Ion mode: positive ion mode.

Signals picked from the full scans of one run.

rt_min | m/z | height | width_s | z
15.15 | 440.365 | 1.4e2 | 5 | -
15.15 | 542.443 | 9.1e1 | 9 | -
15.15 | 514.425 | 5.8e1 | 6 | -
15.15 | 499.396 | 5.3e1 | 5 | -
15.15 | 379.302 | 5.3e1 | 15 | -
15.15 | 515.422 | 5.3e1 | 4 | -
15.15 | 455.435 | 5.0e1 | 4 | -
15.15 | 603.541 | 4.1e1 | 3 | -
15.15 | 433.342 | 3.8e1 | 2 | -
15.15 | 553.444 | 3.7e1 | 6 | -
15.16 | 454.434 | 9.8e1 | 19 | -
15.16 | 540.433 | 6.7e1 | 3 | -
15.16 | 746.562 | 6.4e1 | 8 | -
15.16 | 608.593 | 6.0e1 | 7 | -
15.16 | 580.576 | 5.6e1 | 9 | -
15.16 | 619.593 | 4.2e1 | 5 | -
15.16 | 644.606 | 3.9e1 | 9 | -
15.17 | 423.343 | 7.7e1 | 9 | -
15.17 | 549.514 | 6.2e1 | 4 | -
15.17 | 568.570 | 4.9e1 | 8 | -
15.17 | 460.375 | 3.8e1 | 5 | -
15.17 | 256.913 | 3.4e1 | 19 | -
15.18 | 556.443 | 9.3e1 | 10 | -
15.18 | 550.511 | 8.8e1 | 3 | -
15.18 | 456.447 | 7.6e1 | 13 | -
15.18 | 555.448 | 5.9e1 | 4 | -
15.18 | 559.491 | 5.5e1 | 11 | -
15.18 | 513.413 | 4.9e1 | 9 | -
15.19 | 510.489 | 1.0e2 | 12 | 1
15.19 | 493.441 | 9.0e1 | 3 | -
15.19 | 454.363 | 6.4e1 | 4 | -
15.19 | 517.442 | 6.0e1 | 13 | -
15.19 | 366.311 | 5.5e1 | 8 | -
15.19 | 537.511 | 5.1e1 | 5 | -
15.19 | 579.548 | 4.5e1 | 10 | -
15.19 | 525.508 | 4.0e1 | 10 | -
15.19 | 428.415 | 3.9e1 | 12 | -
15.19 | 117.961 | 3.5e1 | 37 | -
15.20 | 746.553 | 6.3e1 | 8 | -
15.20 | 716.550 | 5.4e1 | 7 | -
15.20 | 433.339 | 5.0e1 | 2 | -
15.20 | 525.500 | 4.6e1 | 5 | -
15.20 | 190.978 | 4.4e1 | 6 | -
15.20 | 498.498 | 6.5e1 | 5 | -
15.20 | 451.388 | 6.4e1 | 5 | -
15.20 | 571.462 | 6.1e1 | 17 | -
15.20 | 174.955 | 5.7e1 | 5 | -
15.20 | 437.370 | 5.7e1 | 5 | -
15.20 | 380.329 | 5.4e1 | 2 | -
15.20 | 632.597 | 4.7e1 | 4 | -
15.20 | 420.345 | 3.7e1 | 4 | -
15.21 | 396.327 | 7.5e1 | 11 | -
15.21 | 487.376 | 7.3e1 | 4 | -
15.21 | 465.407 | 6.9e1 | 5 | -
15.21 | 554.560 | 5.0e1 | 5 | -
15.21 | 597.497 | 4.6e1 | 6 | -
15.21 | 426.402 | 4.2e1 | 5 | -
15.22 | 467.421 | 7.8e1 | 6 | -
15.22 | 557.454 | 5.9e1 | 4 | -
15.22 | 541.433 | 4.7e1 | 3 | -
15.23 | 528.414 | 1.4e2 | 42 | -
15.23 | 478.426 | 1.1e2 | 79 | -
15.23 | 521.470 | 8.5e1 | 9 | -
15.23 | 284.907 | 8.0e1 | 8 | -
15.23 | 469.445 | 7.2e1 | 21 | -
15.23 | 422.366 | 7.0e1 | 14 | -
15.23 | 408.349 | 5.6e1 | 6 | -
15.23 | 426.393 | 4.4e1 | 10 | -
15.23 | 399.308 | 4.0e1 | 5 | -
15.23 | 565.542 | 3.8e1 | 6 | -
15.23 | 354.284 | 3.4e1 | 7 | -
15.24 | 475.399 | 1.1e2 | 18 | -
15.24 | 512.407 | 7.9e1 | 11 | -
15.24 | 519.456 | 7.6e1 | 7 | -
15.25 | 466.423 | 1.4e2 | 4 | -
15.25 | 658.512 | 1.2e2 | 16 | -
15.25 | 483.457 | 9.1e1 | 12 | -
15.25 | 544.470 | 8.2e1 | 5 | -
15.25 | 552.533 | 7.5e1 | 15 | -
15.25 | 436.380 | 6.2e1 | 4 | -
15.25 | 462.392 | 6.1e1 | 9 | -
15.25 | 156.991 | 5.4e1 | 27 | -
15.25 | 429.309 | 5.0e1 | 7 | -
15.25 | 607.579 | 4.8e1 | 6 | -
15.25 | 474.388 | 4.5e1 | 13 | -
15.25 | 700.542 | 3.7e1 | 3 | -
15.25 | 484.479 | 9.0e1 | 11 | -
15.25 | 516.444 | 7.4e1 | 11 | -
15.25 | 634.611 | 6.9e1 | 7 | -
15.25 | 421.343 | 6.4e1 | 11 | -
15.25 | 620.597 | 6.3e1 | 14 | -
15.25 | 561.500 | 5.6e1 | 13 | -
15.25 | 636.633 | 4.7e1 | 6 | -
15.25 | 111.278 | 4.7e1 | 25 | -
15.25 | 409.349 | 4.6e1 | 7 | -
15.25 | 659.498 | 4.5e1 | 4 | -
15.25 | 494.813 | 4.3e1 | 5 | -
15.25 | 638.649 | 3.8e1 | 9 | -
15.25 | 582.475 | 3.8e1 | 5 | -
15.26 | 243.882 | 1.2e2 | 63 | -
15.26 | 113.015 | 1.1e2 | 46 | -
15.26 | 702.534 | 8.9e1 | 19 | -
15.26 | 115.965 | 8.0e1 | 42 | -
15.26 | 547.492 | 7.6e1 | 5 | -
15.26 | 419.338 | 7.0e1 | 9 | -
15.26 | 139.925 | 6.9e1 | 34 | -
15.26 | 477.413 | 6.7e1 | 15 | -
15.26 | 499.395 | 5.7e1 | 11 | -
15.26 | 245.878 | 5.5e1 | 16 | -
15.26 | 394.341 | 4.6e1 | 8 | -
15.26 | 644.473 | 4.0e1 | 7 | -
15.26 | 397.340 | 3.8e1 | 4 | -
15.26 | 105.962 | 3.7e1 | 18 | -
15.26 | 482.828 | 3.6e1 | 7 | -
15.26 | 111.324 | 3.4e1 | 16 | -
15.27 | 182.957 | 1.3e2 | 6 | -
15.27 | 614.487 | 1.3e2 | 15 | 1
15.27 | 507.459 | 1.1e2 | 28 | -
15.27 | 470.466 | 1.0e2 | 12 | -
15.27 | 284.910 | 9.8e1 | 4 | -
15.27 | 490.424 | 8.5e1 | 4 | -
15.27 | 487.367 | 8.0e1 | 6 | -
15.27 | 142.990 | 7.0e1 | 42 | -
15.27 | 419.330 | 7.0e1 | 5 | -
15.27 | 447.357 | 6.4e1 | 7 | -
15.27 | 245.881 | 6.1e1 | 12 | -
15.27 | 622.613 | 5.8e1 | 9 | -
15.27 | 650.639 | 5.7e1 | 15 | -
15.27 | 101.009 | 4.5e1 | 48 | -
15.27 | 286.903 | 4.5e1 | 7 | -
15.27 | 605.554 | 4.5e1 | 3 | -
15.28 | 576.539 | 8.2e1 | 14 | -
15.28 | 497.476 | 7.8e1 | 7 | -
15.28 | 174.959 | 5.4e1 | 10 | -
15.28 | 461.377 | 5.3e1 | 10 | -
15.28 | 351.262 | 4.7e1 | 11 | -
15.28 | 190.977 | 4.3e1 | 18 | -
15.28 | 500.507 | 3.4e1 | 6 | -
15.29 | 143.960 | 1.5e2 | 36 | -
15.29 | 112.517 | 1.1e2 | 48 | -
15.29 | 453.405 | 7.2e1 | 10 | -
15.29 | 554.549 | 6.9e1 | 9 | -
15.29 | 527.426 | 6.5e1 | 8 | -
15.29 | 488.400 | 6.0e1 | 5 | -
15.29 | 616.578 | 4.1e1 | 7 | -
15.29 | 513.512 | 4.1e1 | 4 | -
15.30 | 466.419 | 1.4e2 | 20 | -
15.30 | 100.011 | 7.9e1 | 46 | -
15.30 | 165.990 | 6.4e1 | 39 | -
15.30 | 551.513 | 5.8e1 | 5 | -
15.30 | 581.564 | 5.5e1 | 3 | -
15.30 | 599.508 | 5.3e1 | 10 | -
15.30 | 610.609 | 5.0e1 | 4 | -
15.30 | 716.537 | 4.9e1 | 10 | -
15.30 | 577.404 | 4.6e1 | 4 | -
15.30 | 313.241 | 4.3e1 | 18 | -
15.30 | 587.515 | 4.1e1 | 4 | -
15.30 | 460.377 | 3.9e1 | 3 | -
15.30 | 760.578 | 3.5e1 | 6 | -
15.30 | 633.604 | 3.5e1 | 7 | -
15.31 | 504.444 | 1.1e2 | 8 | -
15.31 | 519.462 | 8.6e1 | 9 | -
15.31 | 537.504 | 8.3e1 | 12 | -
15.31 | 604.566 | 7.5e1 | 9 | -
15.31 | 450.398 | 6.8e1 | 11 | -
15.31 | 513.406 | 5.7e1 | 7 | -
15.31 | 383.214 | 5.1e1 | 4 | -
15.31 | 616.469 | 4.9e1 | 3 | -
15.31 | 624.637 | 4.6e1 | 6 | -
15.31 | 678.668 | 3.6e1 | 4 | -
15.31 | 652.665 | 3.5e1 | 7 | -
15.31 | 606.581 | 7.4e1 | 9 | -
15.31 | 598.490 | 7.2e1 | 6 | -
15.31 | 465.408 | 7.1e1 | 5 | -
15.31 | 437.363 | 5.5e1 | 5 | -
15.31 | 626.571 | 5.2e1 | 6 | -
15.31 | 372.098 | 4.4e1 | 8 | -
15.31 | 114.015 | 4.3e1 | 43 | -
15.31 | 327.262 | 3.9e1 | 5 | -
15.31 | 407.330 | 3.5e1 | 11 | -
15.32 | 182.960 | 1.4e2 | 20 | -
15.32 | 526.424 | 1.2e2 | 12 | -
15.32 | 484.482 | 1.1e2 | 11 | -
15.32 | 481.440 | 8.9e1 | 7 | -
15.32 | 443.330 | 6.2e1 | 15 | -
15.32 | 391.284 | 5.0e1 | 4 | -
15.32 | 663.448 | 4.0e1 | 7 | -
15.32 | 256.257 | 3.4e1 | 9 | -
15.33 | 556.453 | 1.1e2 | 7 | -
15.33 | 574.517 | 8.2e1 | 14 | -
15.33 | 545.473 | 7.8e1 | 13 | -
15.33 | 349.259 | 7.1e1 | 4 | -
15.33 | 672.528 | 6.1e1 | 5 | -
15.33 | 555.455 | 5.9e1 | 10 | -
15.33 | 540.538 | 5.8e1 | 10 | -
15.33 | 101.507 | 5.7e1 | 46 | -
15.33 | 442.429 | 5.6e1 | 12 | -
15.33 | 448.376 | 5.2e1 | 14 | -
15.33 | 380.328 | 4.8e1 | 8 | -
15.33 | 575.412 | 3.5e1 | 4 | -
15.34 | 570.458 | 1.3e2 | 14 | -
15.34 | 518.460 | 1.3e2 | 23 | -
15.34 | 550.520 | 1.2e2 | 9 | -
15.34 | 475.405 | 9.0e1 | 4 | -
15.34 | 592.570 | 7.7e1 | 13 | -
15.34 | 588.534 | 7.3e1 | 5 | -
15.34 | 543.445 | 7.0e1 | 4 | -
15.34 | 525.515 | 6.9e1 | 5 | -
15.34 | 790.585 | 5.7e1 | 18 | -
15.34 | 459.341 | 5.0e1 | 3 | -
15.34 | 428.407 | 4.8e1 | 10 | -
15.34 | 337.249 | 3.9e1 | 13 | -
15.35 | 141.981 | 1.5e2 | 10 | -
15.35 | 531.454 | 1.1e2 | 30 | -
15.35 | 445.325 | 1.0e2 | 10 | -
15.35 | 464.409 | 8.6e1 | 6 | -
15.35 | 485.487 | 4.6e1 | 15 | -
15.36 | 186.979 | 1.2e2 | 37 | -
15.36 | 634.607 | 7.7e1 | 4 | -
15.36 | 516.448 | 7.2e1 | 7 | -
15.36 | 580.565 | 7.0e1 | 4 | -
15.36 | 594.586 | 6.8e1 | 8 | -
15.36 | 557.461 | 6.8e1 | 7 | -
15.36 | 453.783 | 6.6e1 | 12 | -
15.36 | 436.372 | 6.0e1 | 10 | -
15.36 | 541.435 | 5.7e1 | 3 | -
15.36 | 567.560 | 4.2e1 | 6 | -
15.36 | 373.093 | 4.1e1 | 4 | -
15.36 | 560.508 | 1.1e2 | 11 | -
15.36 | 477.407 | 7.9e1 | 5 | -
15.36 | 602.546 | 7.0e1 | 7 | -
15.36 | 449.380 | 6.6e1 | 3 | -
15.36 | 554.173 | 5.8e1 | 6 | -
15.36 | 686.533 | 4.2e1 | 7 | -
15.36 | 141.921 | 3.7e1 | 7 | -
15.37 | 495.461 | 1.2e2 | 23 | -
15.37 | 371.098 | 1.1e2 | 8 | -
15.37 | 422.359 | 6.6e1 | 6 | -
15.37 | 379.301 | 6.4e1 | 11 | -
15.37 | 659.522 | 6.1e1 | 5 | -
15.37 | 354.287 | 4.3e1 | 5 | -
15.38 | 554.556 | 5.2e1 | 3 | -
15.38 | 612.516 | 5.2e1 | 6 | -
15.38 | 621.592 | 4.4e1 | 4 | -
15.39 | 504.442 | 1.1e2 | 3 | -
15.39 | 396.327 | 8.3e1 | 7 | -
15.39 | 427.380 | 5.0e1 | 5 | -
15.39 | 575.529 | 5.0e1 | 5 | -
15.39 | 393.311 | 3.5e1 | 8 | -
15.40 | 440.351 | 1.1e2 | 8 | -
15.40 | 476.412 | 8.4e1 | 32 | -
15.40 | 423.348 | 8.2e1 | 15 | -
15.40 | 540.439 | 8.0e1 | 15 | -
15.40 | 593.573 | 5.7e1 | 9 | -
15.40 | 581.566 | 5.0e1 | 4 | -
15.40 | 583.483 | 4.2e1 | 10 | -
15.40 | 633.616 | 3.5e1 | 4 | -
15.40 | 217.105 | 3.5e1 | 18 | -
15.41 | 604.562 | 8.5e1 | 4 | -
15.41 | 421.340 | 6.5e1 | 4 | -
15.41 | 585.490 | 6.4e1 | 5 | -
15.41 | 461.377 | 5.9e1 | 4 | -
15.41 | 644.603 | 4.5e1 | 7 | -
15.41 | 672.515 | 4.2e1 | 6 | -
15.41 | 270.277 | 4.0e1 | 19 | -
15.41 | 640.565 | 3.6e1 | 3 | -
15.42 | 572.467 | 1.5e2 | 6 | -
15.42 | 523.496 | 1.2e2 | 7 | -
15.42 | 470.459 | 1.1e2 | 16 | -
15.42 | 501.401 | 8.3e1 | 17 | -
15.42 | 571.466 | 8.0e1 | 5 | -
15.42 | 464.415 | 7.2e1 | 3 | -
15.42 | 603.551 | 5.8e1 | 8 | -
15.42 | 282.276 | 5.4e1 | 7 | -
15.42 | 486.492 | 4.4e1 | 9 | -
15.42 | 683.516 | 3.9e1 | 4 | -
15.42 | 414.390 | 3.6e1 | 4 | -
15.42 | 528.407 | 1.4e2 | 6 | -
15.42 | 452.404 | 1.1e2 | 10 | -
15.42 | 574.525 | 9.3e1 | 6 | -
15.42 | 454.360 | 9.2e1 | 5 | -
15.42 | 590.544 | 8.8e1 | 5 | -
15.42 | 467.420 | 8.3e1 | 8 | -
15.42 | 145.955 | 7.0e1 | 46 | -
15.42 | 582.581 | 6.5e1 | 3 | -
15.42 | 351.265 | 6.0e1 | 5 | -
15.42 | 596.600 | 5.8e1 | 11 | -
15.42 | 486.385 | 3.8e1 | 3 | -
15.43 | 468.445 | 1.3e2 | 3 | -
15.43 | 452.398 | 1.1e2 | 14 | -
15.43 | 542.444 | 1.1e2 | 7 | -
15.43 | 284.907 | 9.3e1 | 43 | -
15.43 | 590.551 | 8.7e1 | 22 | -
15.43 | 469.434 | 7.8e1 | 5 | -
15.43 | 554.456 | 7.2e1 | 4 | -
15.43 | 618.585 | 7.0e1 | 7 | -
15.43 | 660.644 | 6.1e1 | 5 | -
15.43 | 380.319 | 5.9e1 | 13 | -
15.43 | 363.275 | 5.8e1 | 6 | -
15.43 | 282.271 | 5.6e1 | 8 | -
15.43 | 429.306 | 5.3e1 | 4 | -
15.43 | 514.433 | 4.4e1 | 6 | -
15.43 | 434.359 | 4.4e1 | 7 | -
15.43 | 412.376 | 4.3e1 | 7 | -
15.43 | 482.821 | 4.3e1 | 6 | -
15.44 | 479.425 | 9.6e1 | 16 | -
15.44 | 477.402 | 9.2e1 | 4 | -
15.44 | 445.328 | 8.9e1 | 5 | -
15.44 | 526.529 | 8.7e1 | 4 | -
15.44 | 483.463 | 8.4e1 | 6 | -
15.44 | 467.426 | 7.5e1 | 11 | -
15.44 | 670.573 | 6.6e1 | 8 | -
15.44 | 459.349 | 6.3e1 | 4 | -
15.44 | 392.309 | 5.1e1 | 7 | -
15.44 | 153.950 | 4.8e1 | 19 | -
15.44 | 703.536 | 4.7e1 | 12 | -
15.44 | 428.413 | 4.6e1 | 11 | -
15.44 | 660.632 | 4.5e1 | 8 | -
15.44 | 471.472 | 4.3e1 | 16 | -
15.44 | 633.597 | 4.1e1 | 3 | -
15.44 | 352.293 | 3.5e1 | 5 | -
15.44 | 338.337 | 3.5e1 | 14 | -
15.45 | 560.508 | 1.3e2 | 5 | -
15.45 | 567.550 | 5.3e1 | 7 | -
15.45 | 630.588 | 5.2e1 | 3 | -
15.45 | 336.285 | 4.4e1 | 5 | -
15.46 | 523.489 | 1.3e2 | 8 | -
15.46 | 535.487 | 1.1e2 | 9 | -
15.46 | 558.491 | 9.1e1 | 16 | -
15.46 | 620.593 | 8.1e1 | 15 | -
15.46 | 650.632 | 4.8e1 | 5 | -
15.46 | 513.504 | 4.5e1 | 5 | -
15.46 | 474.389 | 4.5e1 | 2 | -
15.46 | 139.924 | 3.7e1 | 6 | -
15.47 | 532.476 | 1.5e2 | 26 | -
15.47 | 529.423 | 1.3e2 | 14 | -
15.47 | 438.382 | 1.0e2 | 18 | -
15.47 | 475.391 | 9.9e1 | 6 | -
15.47 | 563.519 | 9.1e1 | 14 | -
15.47 | 554.558 | 7.9e1 | 5 | -
15.47 | 541.439 | 7.6e1 | 6 | -
15.47 | 422.363 | 7.5e1 | 8 | -
15.47 | 746.555 | 7.0e1 | 18 | -
15.47 | 453.778 | 5.5e1 | 4 | -
15.47 | 354.277 | 5.2e1 | 6 | -
15.47 | 647.603 | 5.2e1 | 6 | -
15.47 | 644.613 | 4.8e1 | 5 | -
15.47 | 174.957 | 4.0e1 | 7 | -
15.47 | 139.927 | 3.7e1 | 7 | -
15.47 | 141.925 | 3.7e1 | 6 | -
15.47 | 182.960 | 1.2e2 | 35 | -
15.47 | 424.361 | 9.4e1 | 27 | -
15.47 | 487.378 | 7.9e1 | 12 | -
15.47 | 476.407 | 7.7e1 | 6 | -
15.47 | 516.439 | 7.6e1 | 4 | -
15.47 | 380.325 | 5.4e1 | 7 | -
15.47 | 649.627 | 3.9e1 | 6 | -
15.47 | 458.448 | 3.7e1 | 3 | -
15.47 | 369.303 | 3.5e1 | 4 | -
15.48 | 465.401 | 1.1e2 | 15 | -
15.48 | 525.506 | 9.6e1 | 12 | -
15.48 | 479.418 | 8.5e1 | 5 | -
15.48 | 271.273 | 5.8e1 | 5 | -
15.48 | 460.374 | 4.2e1 | 6 | -
15.48 | 420.349 | 3.5e1 | 5 | -
15.49 | 566.541 | 9.9e1 | 5 | -
15.49 | 540.434 | 8.0e1 | 7 | -
15.49 | 501.391 | 7.3e1 | 6 | -
15.49 | 447.361 | 7.0e1 | 4 | -
15.49 | 568.470 | 5.9e1 | 4 | -
15.49 | 409.348 | 5.5e1 | 7 | -
15.49 | 624.634 | 5.3e1 | 8 | -
15.49 | 500.402 | 5.1e1 | 7 | -
15.49 | 527.536 | 4.8e1 | 3 | -
15.49 | 377.307 | 4.7e1 | 5 | -
15.49 | 489.336 | 4.6e1 | 3 | -
15.49 | 428.404 | 4.5e1 | 6 | -
15.49 | 751.513 | 4.4e1 | 9 | -
15.49 | 172.985 | 3.5e1 | 8 | -
15.49 | 256.266 | 3.4e1 | 3 | -
15.50 | 509.475 | 1.3e2 | 30 | -
15.50 | 604.571 | 9.3e1 | 12 | -
15.50 | 527.425 | 7.1e1 | 4 | -
15.50 | 461.373 | 6.2e1 | 4 | -
15.50 | 589.535 | 6.2e1 | 6 | -
15.50 | 716.548 | 5.2e1 | 3 | -
15.50 | 635.603 | 5.1e1 | 6 | -
15.50 | 151.949 | 5.0e1 | 16 | -
15.50 | 472.475 | 3.9e1 | 15 | -
15.50 | 637.646 | 3.8e1 | 6 | -
15.51 | 140.995 | 1.2e2 | 54 | -
15.51 | 453.404 | 9.1e1 | 10 | -
15.51 | 565.532 | 8.4e1 | 7 | -
15.51 | 379.297 | 6.6e1 | 4 | -
15.51 | 612.535 | 6.1e1 | 4 | -
15.51 | 427.373 | 5.2e1 | 4 | -
15.51 | 623.620 | 4.4e1 | 4 | -
15.51 | 700.541 | 4.3e1 | 6 | -
15.51 | 369.295 | 4.3e1 | 6 | -
15.51 | 471.459 | 4.2e1 | 6 | -
